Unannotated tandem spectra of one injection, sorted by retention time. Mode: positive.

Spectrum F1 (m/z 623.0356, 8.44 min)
623.033 = 9999, 559.020 = 396, 558.018 = 3141, 542.019 = 393, 541.008 = 1024, 540.006 = 8605, 478.982 = 529, 477.992 = 3377
476.998 = 371, 475.994 = 1825, 457.979 = 633, 455.987 = 1525, 415.970 = 1205, 413.979 = 1266, 393.971 = 1723, 373.966 = 472
353.960 = 527, 351.964 = 596, 331.954 = 902, 309.950 = 420, 290.927 = 368, 289.944 = 645, 269.943 = 455, 123.043 = 364

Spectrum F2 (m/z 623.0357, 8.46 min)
623.031 = 9496, 559.030 = 464, 558.013 = 3097, 541.012 = 843, 540.006 = 9999, 478.986 = 696, 477.989 = 3908, 475.995 = 1697
457.976 = 665, 455.989 = 1580, 415.973 = 1561, 413.977 = 1186, 395.970 = 492, 393.969 = 1777, 353.959 = 633, 351.964 = 471
331.953 = 1003, 290.928 = 436

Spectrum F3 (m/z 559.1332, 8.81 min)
559.130 = 9999, 557.407 = 534, 266.994 = 491, 242.848 = 526, 216.922 = 983, 209.080 = 638, 184.888 = 853, 181.081 = 767
179.067 = 603, 175.033 = 603, 158.964 = 517, 149.018 = 500

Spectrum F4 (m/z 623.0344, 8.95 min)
623.031 = 9999, 558.018 = 3247, 541.011 = 1325, 540.005 = 9416, 478.976 = 446, 477.992 = 2712, 475.993 = 2191, 457.985 = 468
455.987 = 1859, 415.973 = 1291, 413.976 = 869, 393.973 = 1732, 351.956 = 553, 331.953 = 791, 309.952 = 601, 289.940 = 454
269.939 = 513, 125.992 = 396

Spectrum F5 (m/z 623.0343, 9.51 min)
623.030 = 9999, 620.403 = 447, 558.021 = 2175, 541.005 = 1370, 540.006 = 8433, 478.992 = 459, 477.984 = 2382, 475.993 = 1467
455.984 = 1581, 415.974 = 826, 413.973 = 675, 393.968 = 1455, 354.938 = 409, 331.953 = 556, 287.952 = 459, 216.921 = 401
158.963 = 401, 125.990 = 401, 123.041 = 417

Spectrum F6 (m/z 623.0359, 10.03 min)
623.030 = 9999, 559.011 = 725, 558.019 = 1984, 541.013 = 974, 540.006 = 8324, 477.988 = 2805, 476.990 = 564, 475.996 = 1537
457.977 = 623, 413.982 = 783, 395.978 = 556, 393.973 = 1259, 352.812 = 542, 351.175 = 608, 331.952 = 564, 329.948 = 674
251.128 = 623, 249.114 = 739, 239.089 = 527, 226.952 = 1486, 223.106 = 586, 216.925 = 981, 209.076 = 827, 200.948 = 805
181.094 = 630, 158.965 = 695, 132.989 = 549, 123.041 = 2175

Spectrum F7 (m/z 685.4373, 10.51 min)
685.439 = 9999, 683.371 = 1285, 425.221 = 669, 381.195 = 895, 353.166 = 571, 335.144 = 459, 325.162 = 549, 313.117 = 451
284.913 = 466, 284.044 = 481, 280.894 = 677, 269.138 = 489, 249.106 = 481, 230.985 = 519, 226.951 = 2798, 218.918 = 940
216.925 = 1037, 200.956 = 564, 195.099 = 564, 194.079 = 489, 158.961 = 1015, 137.059 = 654, 123.042 = 1120, 95.046 = 534

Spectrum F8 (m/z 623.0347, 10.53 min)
623.030 = 9999, 621.365 = 528, 619.445 = 574, 558.018 = 2239, 541.018 = 535, 540.005 = 6792, 478.985 = 574, 477.990 = 1270
475.988 = 601, 455.984 = 915, 415.978 = 588, 413.970 = 535, 393.974 = 902, 365.164 = 535, 354.177 = 521, 351.955 = 902
337.161 = 835, 331.958 = 514, 298.964 = 535, 293.136 = 782, 226.953 = 2986, 223.094 = 574, 216.920 = 1863, 200.951 = 735
193.081 = 641, 158.963 = 915, 123.042 = 1256, 90.978 = 548

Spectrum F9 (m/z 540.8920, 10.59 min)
539.283 = 3769, 539.238 = 974, 538.324 = 871, 538.275 = 1108, 538.233 = 578, 409.222 = 855, 336.927 = 1535, 295.155 = 776
293.172 = 879, 291.156 = 602, 282.974 = 554, 279.121 = 610, 271.112 = 665, 226.950 = 546, 223.093 = 705, 216.920 = 1140
209.082 = 799, 201.955 = 522, 200.952 = 9999, 197.079 = 934, 188.125 = 538, 181.084 = 530, 179.071 = 807, 163.075 = 966
158.964 = 649, 139.034 = 665, 137.059 = 618, 123.042 = 2035

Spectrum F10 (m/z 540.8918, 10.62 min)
539.324 = 594, 539.272 = 2346, 539.202 = 594, 478.287 = 532, 409.219 = 1023, 351.175 = 648, 337.164 = 594, 336.925 = 2101
320.857 = 491, 309.170 = 559, 295.146 = 818, 291.195 = 525, 291.159 = 689, 277.137 = 743, 253.102 = 771, 251.089 = 491
249.108 = 518, 239.088 = 634, 237.112 = 1481, 226.948 = 771, 223.095 = 668, 211.097 = 696, 200.953 = 9999, 195.100 = 893
193.083 = 1057, 181.082 = 505, 179.105 = 532, 123.041 = 764

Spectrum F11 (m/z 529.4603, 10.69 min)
529.458 = 9999, 527.448 = 947, 409.221 = 611, 327.136 = 594, 323.147 = 861, 305.141 = 576, 265.097 = 576, 237.111 = 533
226.950 = 1730, 211.094 = 594, 200.952 = 2392, 197.085 = 619, 193.085 = 508, 190.923 = 508, 184.890 = 490, 181.085 = 1067
179.071 = 611, 158.964 = 2651, 137.026 = 628, 124.045 = 533, 123.039 = 1437, 90.976 = 2384

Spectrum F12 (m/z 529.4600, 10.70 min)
529.457 = 9999, 527.440 = 1874, 323.141 = 808, 226.951 = 1874, 223.099 = 579, 209.075 = 937, 200.956 = 2387, 197.077 = 643
191.028 = 1313, 166.094 = 551, 165.054 = 670, 164.078 = 854, 158.964 = 2597, 137.057 = 1451, 132.985 = 817, 123.042 = 872
90.976 = 1809

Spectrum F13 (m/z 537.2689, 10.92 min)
535.332 = 731, 363.789 = 648, 351.176 = 713, 336.934 = 589, 325.135 = 705, 318.790 = 747, 311.295 = 771, 299.305 = 1900
295.149 = 854, 293.136 = 648, 283.284 = 2265, 282.280 = 9999, 281.294 = 1792, 267.121 = 648, 251.120 = 904, 237.107 = 1020
221.113 = 556, 219.105 = 572, 216.922 = 1103, 200.954 = 2739, 191.068 = 581, 181.083 = 664, 179.066 = 747, 177.092 = 556
165.051 = 722, 158.964 = 838, 123.044 = 1070, 80.948 = 1145

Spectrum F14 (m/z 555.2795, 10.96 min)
553.372 = 1783, 553.308 = 2120, 552.641 = 2289, 323.155 = 1494, 311.146 = 1806, 291.162 = 1542, 251.128 = 2120, 250.110 = 1470
249.110 = 2217, 237.112 = 6845, 236.137 = 1470, 235.120 = 2505, 235.091 = 1470, 226.948 = 4602, 221.118 = 3181, 216.925 = 4602
209.077 = 2844, 195.096 = 2313, 193.083 = 2265, 183.061 = 2120, 181.083 = 2217, 179.066 = 3398, 177.090 = 2676, 165.089 = 1518
158.964 = 9999, 123.041 = 7685, 121.062 = 1687, 90.977 = 7397

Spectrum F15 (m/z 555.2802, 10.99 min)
553.273 = 2334, 425.216 = 1244, 307.149 = 1346, 295.151 = 1396, 295.108 = 1362, 277.134 = 1721, 253.102 = 1210, 237.112 = 2624
235.130 = 2044, 226.950 = 9999, 221.112 = 2658, 221.084 = 1653, 218.918 = 1857, 216.923 = 8788, 200.953 = 2197, 195.099 = 1754
181.085 = 3254, 179.105 = 1295, 179.069 = 2861, 177.090 = 2096, 165.087 = 1312, 158.966 = 4480, 123.041 = 5995, 103.011 = 1379
90.975 = 1465, 83.062 = 2096, 80.947 = 2998, 64.978 = 1653

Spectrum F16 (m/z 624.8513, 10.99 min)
623.033 = 1860, 622.029 = 9999, 540.004 = 1095, 226.951 = 941, 216.922 = 485

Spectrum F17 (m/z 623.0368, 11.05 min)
623.031 = 9999, 558.024 = 1697, 541.009 = 1112, 540.007 = 9115, 477.988 = 4230, 415.970 = 993, 413.977 = 1301, 395.965 = 973
385.193 = 1032, 373.961 = 884, 353.148 = 904, 337.162 = 983, 331.960 = 914, 295.152 = 814, 251.086 = 993, 237.109 = 1619
235.119 = 814, 227.957 = 1013, 226.951 = 4248, 221.117 = 1291, 218.917 = 923, 216.923 = 4487, 200.951 = 1768, 179.066 = 1082
158.964 = 1966, 123.040 = 2502, 121.061 = 1023, 90.976 = 2314

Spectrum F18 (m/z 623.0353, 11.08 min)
623.030 = 8921, 621.419 = 2089, 620.312 = 772, 619.455 = 693, 575.401 = 733, 558.014 = 2486, 540.006 = 9999, 477.993 = 2783
475.989 = 1307, 457.985 = 743, 455.987 = 1386, 413.978 = 1050, 393.976 = 1871, 352.894 = 841, 323.146 = 1337, 293.142 = 1792
291.152 = 743, 237.111 = 653, 235.059 = 1188, 226.952 = 3395, 216.922 = 3376, 200.950 = 663, 193.082 = 970, 181.082 = 1000
177.091 = 703, 158.964 = 2623, 123.042 = 2188, 122.032 = 633

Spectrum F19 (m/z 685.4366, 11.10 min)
685.436 = 9999, 529.467 = 746, 395.170 = 663, 383.204 = 580, 352.893 = 534, 286.988 = 663, 285.007 = 608, 279.119 = 1243
278.887 = 562, 267.120 = 543, 237.111 = 994, 226.951 = 4428, 218.920 = 746, 217.927 = 718, 216.923 = 4650, 197.070 = 700
181.083 = 1878, 179.071 = 1142, 158.965 = 1317, 137.060 = 644, 90.978 = 654

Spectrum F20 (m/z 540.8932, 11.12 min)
539.283 = 1391, 539.243 = 624, 411.198 = 587, 409.215 = 1016, 353.161 = 624, 336.928 = 2024, 311.143 = 655, 310.164 = 624
309.165 = 564, 307.153 = 805, 282.276 = 963, 271.118 = 617, 253.103 = 895, 251.124 = 632, 235.131 = 609, 235.098 = 542
226.953 = 1993, 223.097 = 572, 216.923 = 970, 200.952 = 9999, 195.100 = 1001, 181.081 = 1061, 177.086 = 587, 165.054 = 527
164.082 = 542, 158.962 = 579, 123.041 = 820, 121.062 = 805

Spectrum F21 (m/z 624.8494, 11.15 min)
623.029 = 1963, 622.030 = 9999, 558.013 = 511, 540.005 = 662, 477.989 = 485, 226.950 = 1142, 216.922 = 559, 200.954 = 549
158.963 = 597

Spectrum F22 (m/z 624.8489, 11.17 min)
623.037 = 1694, 622.028 = 9999, 540.006 = 1005, 477.990 = 487, 226.953 = 1155, 216.923 = 831, 158.964 = 414

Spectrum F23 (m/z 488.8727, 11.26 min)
487.368 = 1610, 487.311 = 928, 486.479 = 641, 486.406 = 700, 353.155 = 573, 297.128 = 506, 271.111 = 615, 253.102 = 725
237.107 = 860, 226.952 = 9999, 218.918 = 4047, 217.927 = 700, 216.923 = 6645, 209.081 = 582, 200.951 = 1121, 195.065 = 539
193.080 = 481, 191.064 = 489, 158.964 = 2876, 123.042 = 911, 90.976 = 2226, 80.947 = 877

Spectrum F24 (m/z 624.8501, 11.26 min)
623.027 = 1521, 622.029 = 9999, 540.006 = 1426, 477.987 = 546, 226.951 = 1412, 216.923 = 403

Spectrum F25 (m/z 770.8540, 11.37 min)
566.897 = 731, 498.898 = 688, 497.307 = 636, 437.203 = 963, 430.913 = 1461, 425.220 = 636, 362.925 = 3457, 351.103 = 585
342.871 = 1169, 338.997 = 610, 323.146 = 740, 309.133 = 688, 295.151 = 627, 294.944 = 1006, 273.121 = 696, 267.117 = 782
253.105 = 1075, 243.938 = 585, 237.116 = 817, 227.953 = 645, 226.952 = 9999, 223.093 = 860, 216.923 = 1892, 197.077 = 1203
181.085 = 593, 177.090 = 1230, 158.966 = 1178, 123.042 = 722

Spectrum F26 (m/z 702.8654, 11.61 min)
700.585 = 718, 699.623 = 867, 699.394 = 492, 671.377 = 530, 601.510 = 440, 498.899 = 453, 430.919 = 796, 395.215 = 420
367.184 = 485, 362.925 = 2666, 237.114 = 653, 235.122 = 401, 227.954 = 1022, 226.952 = 9999, 221.121 = 498, 216.922 = 1100
211.094 = 834, 200.950 = 1539, 177.088 = 453, 167.070 = 524, 158.964 = 1404, 137.056 = 556, 125.021 = 621, 123.041 = 976
122.034 = 420, 90.976 = 821

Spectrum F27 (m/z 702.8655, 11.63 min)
699.597 = 642, 641.564 = 423, 362.930 = 2009, 311.145 = 427, 295.157 = 688, 294.940 = 514, 226.951 = 9999, 221.116 = 456
216.922 = 510, 200.951 = 534, 193.084 = 460, 158.965 = 1719, 123.042 = 646, 90.977 = 431

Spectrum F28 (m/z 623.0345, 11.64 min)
623.030 = 9999, 559.030 = 767, 558.022 = 2834, 540.006 = 7723, 477.993 = 2638, 476.000 = 1562, 415.964 = 1581, 395.238 = 795
393.972 = 1057, 333.960 = 842, 331.956 = 879, 324.159 = 711, 321.131 = 917, 290.929 = 701, 281.100 = 767, 265.105 = 926
237.114 = 1282, 226.953 = 3741, 218.921 = 1169, 216.923 = 4021, 209.077 = 973, 200.951 = 1441, 179.071 = 664, 165.950 = 683
158.964 = 3592, 123.041 = 2245, 90.975 = 1936, 80.948 = 1179

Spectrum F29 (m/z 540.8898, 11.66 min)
539.311 = 878, 539.279 = 857, 539.250 = 1028, 467.223 = 493, 341.163 = 416, 336.928 = 2379, 295.156 = 685, 295.112 = 759
267.123 = 613, 253.139 = 509, 237.111 = 1174, 235.131 = 421, 226.952 = 909, 223.093 = 426, 221.077 = 504, 216.921 = 649
209.080 = 442, 200.952 = 9999, 195.099 = 462, 191.108 = 431, 179.103 = 587, 158.964 = 525, 139.037 = 421, 137.058 = 779
123.041 = 597, 90.977 = 410, 64.979 = 405

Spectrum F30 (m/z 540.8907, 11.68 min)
539.279 = 2444, 538.532 = 404, 409.218 = 648, 404.923 = 606, 351.184 = 446, 336.927 = 3513, 309.170 = 559, 295.151 = 565
279.119 = 654, 277.139 = 499, 268.936 = 880, 265.141 = 416, 253.103 = 577, 251.121 = 487, 237.111 = 1159, 226.950 = 440
223.091 = 618, 216.933 = 452, 201.955 = 547, 200.952 = 9999, 197.079 = 1034, 195.097 = 535, 177.090 = 410, 137.058 = 1082
123.043 = 571

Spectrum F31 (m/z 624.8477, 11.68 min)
623.034 = 1913, 622.030 = 9999, 540.009 = 1064, 477.992 = 430, 226.953 = 1396, 216.923 = 539, 90.977 = 426

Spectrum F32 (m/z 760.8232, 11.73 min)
758.600 = 619, 698.614 = 552, 697.623 = 686, 556.856 = 577, 488.864 = 611, 445.291 = 502, 430.919 = 711, 420.890 = 1456
365.170 = 552, 362.924 = 2937, 355.004 = 502, 352.897 = 3457, 351.177 = 678, 327.138 = 745, 294.941 = 778, 285.003 = 594
284.906 = 987, 237.113 = 527, 227.950 = 536, 226.951 = 9999, 218.918 = 611, 217.926 = 494, 216.922 = 3381, 209.077 = 937
200.954 = 1063, 158.966 = 1121

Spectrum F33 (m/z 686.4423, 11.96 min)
686.440 = 6855, 683.551 = 1828, 683.426 = 1505, 627.520 = 1143, 576.085 = 1238, 501.368 = 1180, 423.202 = 1676, 345.146 = 1294
311.137 = 1200, 293.137 = 1848, 291.116 = 1238, 287.119 = 1219, 276.173 = 1180, 269.140 = 1371, 235.133 = 1371, 226.951 = 8817
223.091 = 1143, 218.918 = 1771, 216.924 = 9999, 209.076 = 2114, 200.955 = 1923, 197.080 = 1809, 195.100 = 1581, 181.084 = 1466
162.997 = 1123, 158.964 = 3122, 123.042 = 1999, 90.975 = 1809

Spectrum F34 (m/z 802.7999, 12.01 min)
799.714 = 632, 799.420 = 802, 515.893 = 557, 430.913 = 1830, 362.928 = 1415, 352.891 = 585, 349.111 = 547, 336.931 = 698
311.146 = 868, 283.115 = 557, 253.142 = 576, 253.108 = 783, 237.108 = 566, 226.952 = 9999, 200.950 = 1293, 186.993 = 641
158.966 = 1415, 137.058 = 821, 123.042 = 1887, 90.978 = 792

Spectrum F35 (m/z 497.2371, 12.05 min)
495.270 = 612, 349.198 = 677, 319.796 = 512, 318.792 = 983, 307.157 = 752, 295.147 = 496, 279.124 = 752, 277.140 = 570
263.089 = 579, 253.100 = 950, 251.123 = 653, 251.086 = 909, 237.111 = 1306, 236.098 = 587, 228.957 = 579, 226.952 = 6860
223.094 = 942, 191.065 = 488, 181.082 = 669, 179.070 = 1512, 158.963 = 9999, 149.060 = 702, 137.056 = 752, 123.041 = 2058
121.062 = 587, 90.976 = 6825, 83.060 = 570, 64.977 = 496

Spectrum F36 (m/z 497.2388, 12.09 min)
495.284 = 649, 423.183 = 551, 408.789 = 616, 381.805 = 519, 323.151 = 495, 295.151 = 1014, 293.132 = 657, 278.142 = 543
274.801 = 568, 251.123 = 738, 237.109 = 608, 235.128 = 576, 227.950 = 722, 226.951 = 6401, 219.134 = 495, 209.080 = 1184
195.100 = 989, 181.080 = 1046, 179.099 = 616, 175.035 = 519, 165.053 = 543, 164.080 = 851, 158.964 = 9999, 137.058 = 819
132.985 = 698, 123.041 = 2651, 90.976 = 4704, 83.061 = 762

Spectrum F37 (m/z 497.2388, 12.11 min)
495.215 = 539, 408.783 = 539, 377.193 = 515, 349.162 = 515, 337.164 = 500, 295.150 = 655, 253.103 = 1132, 251.124 = 663
237.112 = 679, 226.951 = 6440, 223.095 = 515, 221.077 = 617, 197.078 = 898, 193.080 = 804, 192.074 = 523, 191.070 = 773
181.085 = 1577, 179.068 = 617, 177.092 = 976, 165.054 = 554, 164.077 = 484, 159.964 = 867, 158.964 = 9999, 123.041 = 937
121.061 = 1093, 103.014 = 476, 90.976 = 9257, 83.059 = 547

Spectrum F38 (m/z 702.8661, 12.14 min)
699.481 = 500, 430.913 = 841, 362.926 = 1440, 339.142 = 414, 294.937 = 449, 253.112 = 440, 237.112 = 569, 226.952 = 9999
216.922 = 712, 200.951 = 475, 197.078 = 483, 181.081 = 487, 158.964 = 1384, 137.056 = 423, 123.042 = 1066, 90.977 = 815

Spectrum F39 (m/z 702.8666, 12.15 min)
699.638 = 766, 430.917 = 578, 362.928 = 1644, 329.155 = 479, 311.145 = 595, 294.941 = 586, 251.124 = 522, 226.951 = 9999
200.954 = 595, 195.103 = 437, 181.084 = 484, 158.962 = 1750, 132.988 = 462, 123.042 = 638, 90.977 = 420

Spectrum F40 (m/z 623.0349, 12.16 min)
623.029 = 9999, 621.438 = 876, 620.419 = 900, 558.014 = 3202, 541.006 = 1031, 540.003 = 8217, 494.008 = 1044, 477.985 = 2626
475.998 = 1164, 455.991 = 1248, 415.981 = 1067, 413.978 = 2495, 393.968 = 1775, 335.139 = 1007, 333.952 = 960, 293.135 = 876
292.921 = 900, 253.103 = 971, 237.111 = 1223, 226.952 = 5662, 219.023 = 852, 218.917 = 1080, 216.924 = 3670, 200.952 = 2123
179.069 = 839, 158.964 = 4354, 123.042 = 1031, 90.977 = 2472

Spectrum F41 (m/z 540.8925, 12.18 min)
539.310 = 754, 539.268 = 843, 336.927 = 2756, 311.152 = 500, 295.151 = 745, 281.136 = 410, 279.119 = 462, 251.124 = 485
237.109 = 1079, 226.953 = 745, 223.093 = 405, 218.922 = 579, 200.952 = 9999, 197.079 = 471, 193.081 = 754, 181.083 = 904
158.964 = 810, 132.985 = 419, 123.041 = 904, 121.062 = 500, 90.977 = 438

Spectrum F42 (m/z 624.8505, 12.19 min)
623.029 = 1825, 622.029 = 9999, 540.005 = 1352, 477.986 = 478, 226.952 = 1355, 216.922 = 1037, 200.953 = 522, 158.964 = 756
90.976 = 447

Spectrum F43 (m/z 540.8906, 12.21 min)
539.284 = 1165, 538.268 = 513, 409.211 = 513, 404.912 = 424, 336.927 = 3122, 327.146 = 591, 323.143 = 463, 296.120 = 401
295.153 = 474, 295.113 = 424, 267.118 = 596, 251.138 = 490, 239.092 = 518, 237.109 = 814, 231.059 = 440, 226.951 = 585
223.093 = 942, 222.119 = 418, 216.924 = 485, 200.952 = 9999, 197.077 = 524, 179.065 = 474, 123.041 = 758, 83.060 = 663

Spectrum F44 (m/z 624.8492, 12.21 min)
623.030 = 1788, 622.029 = 9999, 540.005 = 960, 477.985 = 497, 226.952 = 1338, 216.924 = 768, 200.950 = 424, 158.964 = 486

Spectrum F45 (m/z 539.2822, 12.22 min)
537.254 = 1742, 351.175 = 1255, 337.165 = 871, 336.931 = 1063, 335.187 = 688, 311.294 = 984, 311.145 = 1333, 293.134 = 1132
256.266 = 1638, 237.112 = 1889, 235.134 = 732, 235.095 = 958, 223.094 = 679, 221.118 = 679, 209.077 = 671, 200.953 = 9999
195.098 = 644, 193.083 = 1001, 179.105 = 810, 165.051 = 862, 158.961 = 1176, 153.051 = 688, 137.056 = 897, 123.040 = 940
121.066 = 627, 90.976 = 1559, 80.948 = 723, 64.980 = 1437

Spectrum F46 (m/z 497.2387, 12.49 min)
497.241 = 666, 495.257 = 1517, 408.787 = 560, 350.162 = 628, 311.150 = 821, 310.138 = 628, 309.165 = 580, 307.151 = 995
293.139 = 589, 279.115 = 947, 265.109 = 570, 249.110 = 889, 237.116 = 618, 226.951 = 5302, 223.094 = 995, 211.093 = 1169
209.079 = 1005, 197.077 = 666, 181.088 = 628, 179.072 = 1343, 163.072 = 580, 161.018 = 850, 158.964 = 9438, 137.058 = 1439
124.051 = 570, 123.042 = 2097, 107.964 = 589, 90.977 = 9999

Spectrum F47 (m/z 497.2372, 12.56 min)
495.249 = 747, 318.789 = 996, 305.130 = 651, 295.149 = 613, 295.118 = 680, 293.140 = 833, 279.118 = 757, 277.141 = 1178
253.147 = 699, 253.098 = 622, 251.085 = 1332, 237.110 = 1312, 235.131 = 2040, 226.950 = 6850, 223.092 = 920, 211.094 = 632
209.078 = 1235, 197.075 = 1111, 195.097 = 862, 193.082 = 757, 181.085 = 1130, 163.070 = 1302, 163.000 = 737, 158.964 = 9999
137.057 = 1723, 124.046 = 824, 123.041 = 2318, 90.976 = 9032

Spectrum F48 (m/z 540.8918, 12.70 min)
538.276 = 619, 353.156 = 638, 345.151 = 590, 311.296 = 1886, 297.129 = 552, 295.151 = 924, 285.297 = 695, 284.297 = 838
265.101 = 638, 256.270 = 1896, 249.147 = 562, 237.113 = 1133, 233.116 = 724, 226.953 = 1181, 209.077 = 981, 200.952 = 9999
197.074 = 838, 193.078 = 733, 181.086 = 1352, 181.047 = 638, 177.091 = 676, 163.074 = 552, 158.967 = 562, 137.058 = 1791
132.989 = 1448, 123.041 = 2885, 90.976 = 1095, 64.977 = 2514

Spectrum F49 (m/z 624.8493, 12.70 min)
623.032 = 1731, 622.029 = 9999, 540.007 = 1050, 226.952 = 1960, 216.925 = 477, 200.952 = 435

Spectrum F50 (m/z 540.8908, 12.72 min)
311.306 = 567, 307.147 = 733, 303.187 = 602, 293.140 = 654, 284.295 = 1213, 257.268 = 558, 256.264 = 1701, 251.126 = 1300
249.107 = 646, 237.156 = 637, 237.111 = 890, 226.947 = 1597, 221.116 = 1108, 209.079 = 768, 205.047 = 654, 200.953 = 9999
197.079 = 899, 195.099 = 637, 193.084 = 567, 181.077 = 646, 179.074 = 567, 137.054 = 820, 123.043 = 2278, 121.061 = 585
90.978 = 1143, 88.080 = 558, 83.062 = 768, 64.978 = 1920

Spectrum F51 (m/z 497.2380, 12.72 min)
293.089 = 709, 290.796 = 484, 252.090 = 442, 250.117 = 512, 237.147 = 505, 237.111 = 561, 226.953 = 2771, 223.094 = 491
217.123 = 442, 211.092 = 540, 209.080 = 793, 193.087 = 688, 191.067 = 435, 181.082 = 414, 179.101 = 604, 179.067 = 604
165.053 = 561, 163.074 = 519, 162.999 = 666, 161.018 = 526, 158.963 = 4582, 151.069 = 547, 123.041 = 2351, 121.062 = 800
91.980 = 512, 90.977 = 9999, 83.061 = 505

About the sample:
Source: Homo sapiens
Instrument: maXis
Clinical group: Crohn's disease
Material: feces
Dataset: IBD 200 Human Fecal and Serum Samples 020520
